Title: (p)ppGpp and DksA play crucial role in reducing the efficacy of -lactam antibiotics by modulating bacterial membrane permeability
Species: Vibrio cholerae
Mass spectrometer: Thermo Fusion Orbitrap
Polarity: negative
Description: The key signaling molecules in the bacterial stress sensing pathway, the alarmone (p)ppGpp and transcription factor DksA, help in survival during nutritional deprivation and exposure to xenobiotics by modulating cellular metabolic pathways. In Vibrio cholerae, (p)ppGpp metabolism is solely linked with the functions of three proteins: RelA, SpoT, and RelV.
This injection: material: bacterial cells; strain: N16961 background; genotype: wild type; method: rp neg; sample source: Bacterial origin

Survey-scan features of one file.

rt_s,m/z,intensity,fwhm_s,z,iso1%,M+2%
663,325.1242,1.0e4,14,-,-,-
663,375.0064,6.2e3,23,-,-,-
663,79.5153,5.4e3,9,-,-,-
664,800.4533,2.4e4,7,-,-,-
664,81.4214,1.3e4,12,-,-,-
664,537.2562,9.0e3,11,-,-,-
664,410.2357,7.6e3,12,-,-,-
664,389.2102,5.1e3,7,-,-,-
666,323.6347,1.9e4,12,-,-,-
666,326.7455,1.9e4,18,-,-,-
666,690.5084,1.0e4,37,-,-,-
668,325.1163,2.8e4,7,-,-,-
668,325.1090,2.8e4,14,1,28,-
668,326.7516,2.7e4,12,-,-,-
668,323.6285,2.6e4,12,-,-,-
668,651.3760,1.9e4,11,1,45,-
668,341.1793,1.2e4,18,-,-,-
668,409.1455,8.8e3,14,-,-,-
668,741.3455,8.3e3,7,-,-,-
668,331.0022,7.2e3,21,-,-,-
668,306.9826,6.0e3,19,-,-,-
670,529.1467,3.5e4,12,-,-,-
670,455.1421,3.0e4,16,-,-,-
670,325.2600,2.5e4,9,1,36,-
670,666.0602,1.6e4,16,1,58,-
670,523.1295,1.5e4,14,-,-,-
670,439.1645,1.4e4,16,-,-,-
670,451.1303,1.4e4,12,-,-,-
670,652.5715,1.2e4,16,-,-,-
670,499.0201,6.7e3,55,-,-,-
670,478.1492,6.7e3,7,-,-,-
670,394.9946,5.8e3,19,-,-,-
671,337.2753,2.9e4,9,-,-,-
671,369.2200,2.3e4,9,-,-,-
671,325.2518,2.0e4,16,-,-,-
671,332.9981,1.1e4,96,-,-,-
671,144.0664,6.4e3,51,-,-,-
673,218.9885,1.1e4,21,-,-,-
673,141.0556,1.0e4,60,-,-,-
673,205.0293,7.1e3,37,-,-,-
673,396.9911,6.8e3,12,-,-,-
673,231.0060,6.4e3,37,-,-,-
675,187.9418,2.4e4,68,-,-,-
675,651.5685,2.3e4,18,-,-,-
675,732.5191,2.0e4,14,-,-,-
675,305.0233,1.5e4,110,-,-,-
675,495.2730,1.2e4,11,-,-,-
675,320.9981,1.2e4,71,-,-,-
675,118.9924,1.0e4,89,-,-,-
675,279.0071,8.7e3,62,-,-,-
675,401.0059,8.4e3,12,-,-,-
675,256.9856,8.2e3,100,-,-,-
675,567.0072,7.7e3,12,-,-,-
675,344.9790,7.5e3,55,-,-,-
675,756.5553,7.2e3,18,-,-,-
675,233.0044,7.0e3,85,-,-,-
675,712.4930,6.8e3,14,-,-,-
675,397.0104,6.6e3,30,-,-,-
675,631.0199,6.2e3,11,-,-,-
675,260.9969,5.7e3,11,-,-,-
675,392.9974,5.0e3,23,-,-,-
677,726.4332,3.1e4,11,1,34,-
677,720.4812,2.5e4,14,-,-,-
677,702.5086,2.5e4,18,1,47,-
677,796.5115,2.1e4,16,1,43,-
677,815.5062,2.0e4,43,1,47,-
677,770.4209,1.5e4,11,-,-,-
677,353.0043,1.4e4,69,-,-,-
677,162.9987,1.4e4,99,-,-,-
677,336.9936,1.2e4,50,-,-,-
677,224.9957,1.0e4,57,-,-,-
677,451.0020,1.0e4,91,-,-,-
677,253.1447,9.2e3,78,-,-,-
677,447.0075,9.1e3,21,-,-,-
677,188.9980,8.0e3,66,-,-,-
677,501.0357,8.0e3,16,-,-,-
677,502.9949,7.6e3,32,-,-,-
677,361.0101,7.5e3,21,-,-,-
677,549.0169,7.5e3,57,-,-,-
677,517.0105,7.2e3,41,-,-,-
677,581.0229,7.1e3,25,-,-,-
677,173.0030,7.0e3,66,-,-,-
677,583.0387,7.0e3,14,-,-,-
677,235.0000,6.9e3,44,-,-,-
677,633.0358,6.7e3,7,-,-,-
677,533.0417,6.6e3,35,-,-,-
677,531.0263,6.4e3,16,-,-,-
677,565.0112,6.2e3,14,-,-,-
677,429.0168,5.4e3,30,-,-,-
679,157.0117,3.4e4,75,-,-,-
679,730.5038,1.6e4,23,-,-,-
679,159.0074,1.5e4,101,-,-,-
679,335.0138,1.2e4,41,-,-,-
679,351.2002,1.2e4,30,-,-,-
679,254.9899,1.1e4,55,-,-,-
679,386.9899,9.9e3,100,-,-,-
679,419.0325,9.7e3,78,-,-,-
679,705.4717,9.7e3,34,-,-,-
679,304.9868,9.2e3,108,-,-,-
679,319.0388,8.7e3,80,-,-,-
679,334.9936,8.7e3,35,-,-,-
679,432.9918,8.2e3,35,-,-,-
679,307.1951,8.1e3,11,-,-,-
679,367.0198,7.9e3,27,-,-,-
679,317.0029,7.8e3,18,-,-,-
679,152.9968,7.3e3,75,-,-,-
679,165.0192,7.1e3,53,-,-,-
679,253.0106,7.1e3,51,-,-,-
679,572.9983,6.9e3,32,-,-,-
679,547.0209,6.5e3,20,-,-,-
679,267.0063,6.2e3,25,-,-,-
679,170.9442,5.7e3,11,-,-,-
680,674.4764,3.1e4,21,1,42,-
680,273.0169,3.0e4,92,-,-,-
680,505.3326,1.3e4,12,-,-,-
680,250.9950,1.2e4,73,-,-,-
680,191.0137,1.2e4,91,-,-,-
680,232.9319,1.1e4,43,-,-,-
680,194.9243,1.1e4,68,-,-,-
680,681.4958,9.8e3,12,-,-,-
680,306.9987,9.0e3,89,-,-,-
680,417.0169,8.4e3,34,-,-,-
680,379.0008,8.2e3,20,-,-,-
680,617.4190,8.0e3,27,-,-,-
680,543.2131,7.7e3,28,-,-,-
680,533.0049,7.6e3,39,-,-,-
680,365.0041,6.8e3,66,-,-,-
680,287.0326,6.8e3,25,-,-,-
680,127.0147,6.6e3,9,-,-,-
680,497.0047,6.5e3,14,-,-,-
680,615.0084,6.4e3,12,-,-,-
680,204.9894,6.1e3,14,-,-,-
680,426.9823,6.0e3,12,-,-,-
680,583.0019,5.9e3,18,-,-,-
680,72.9929,5.9e3,14,-,-,-
682,146.9233,2.1e4,69,-,-,-
682,659.5140,1.8e4,14,1,41,-
682,148.9187,9.8e3,110,-,-,-
682,350.9886,9.6e3,98,-,-,-
682,272.9969,9.3e3,25,-,-,-
682,272.9806,8.6e3,105,-,-,-
682,551.0325,8.2e3,32,-,-,-
682,202.9937,8.0e3,27,-,-,-
682,686.5328,8.0e3,12,-,-,-
682,391.2525,7.6e3,7,-,-,-
682,269.0056,7.3e3,55,-,-,-
682,388.9854,6.5e3,27,-,-,-
682,262.9762,6.2e3,18,-,-,-
684,465.3046,1.3e4,30,-,-,-
684,387.0261,1.3e4,48,-,-,-
684,468.9925,7.5e3,23,-,-,-
684,342.9996,7.2e3,23,-,-,-
684,497.0240,6.6e3,21,-,-,-
684,128.9967,6.1e3,28,-,-,-
686,619.2482,2.1e4,9,-,-,-
686,315.0074,8.7e3,32,-,-,-
686,339.2649,8.1e3,14,-,-,-
686,90.9952,6.4e3,20,-,-,-
687,340.8684,2.1e4,7,-,-,-
687,337.5442,2.0e4,7,-,-,-
687,129.9362,1.8e4,53,-,-,-
687,963.7449,9.6e3,7,-,-,-
687,170.9874,9.5e3,107,-,-,-
687,289.0082,7.6e3,89,-,-,-
687,183.0117,7.5e3,12,-,-,-
689,701.3895,2.1e4,14,1,41,-
689,238.9950,8.6e3,68,-,-,-
689,423.1614,7.6e3,11,-,-,-
689,467.1430,6.6e3,11,-,-,-
689,769.3770,6.4e3,11,-,-,-
691,339.2791,3.2e4,9,-,-,-
691,339.1267,2.3e4,11,-,-,-
691,718.5390,1.8e4,12,-,-,-
691,611.1500,1.4e4,14,-,-,-
691,745.5590,1.4e4,37,-,-,-
691,679.4074,1.3e4,11,-,-,-
691,521.1681,1.3e4,18,-,-,-
691,210.9999,8.6e3,67,-,-,-
691,701.4963,7.7e3,21,-,-,-
691,339.0083,6.5e3,16,-,-,-
691,371.0143,5.5e3,11,-,-,-
693,453.1804,2.0e4,18,-,-,-
693,435.2518,1.8e4,9,-,-,-
693,465.1461,1.7e4,20,-,-,-
693,133.0081,7.3e3,30,-,-,-
693,174.9987,6.1e3,60,-,-,-
695,339.1325,1.0e4,11,-,-,-
695,173.0819,9.9e3,50,-,-,-
695,355.1950,8.5e3,18,-,-,-
695,150.9987,8.1e3,99,-,-,-
695,415.0013,7.1e3,15,-,-,-
695,637.0107,6.9e3,32,-,-,-
695,673.1206,6.7e3,12,-,-,-
696,537.1457,3.0e4,20,-,-,-
696,159.9792,2.4e4,73,-,-,-
696,128.9496,1.7e4,53,-,-,-
696,192.9894,1.6e4,101,-,-,-
696,660.3691,1.3e4,7,-,-,-
696,605.1332,1.3e4,21,-,-,-
696,118.9267,1.1e4,68,-,-,-
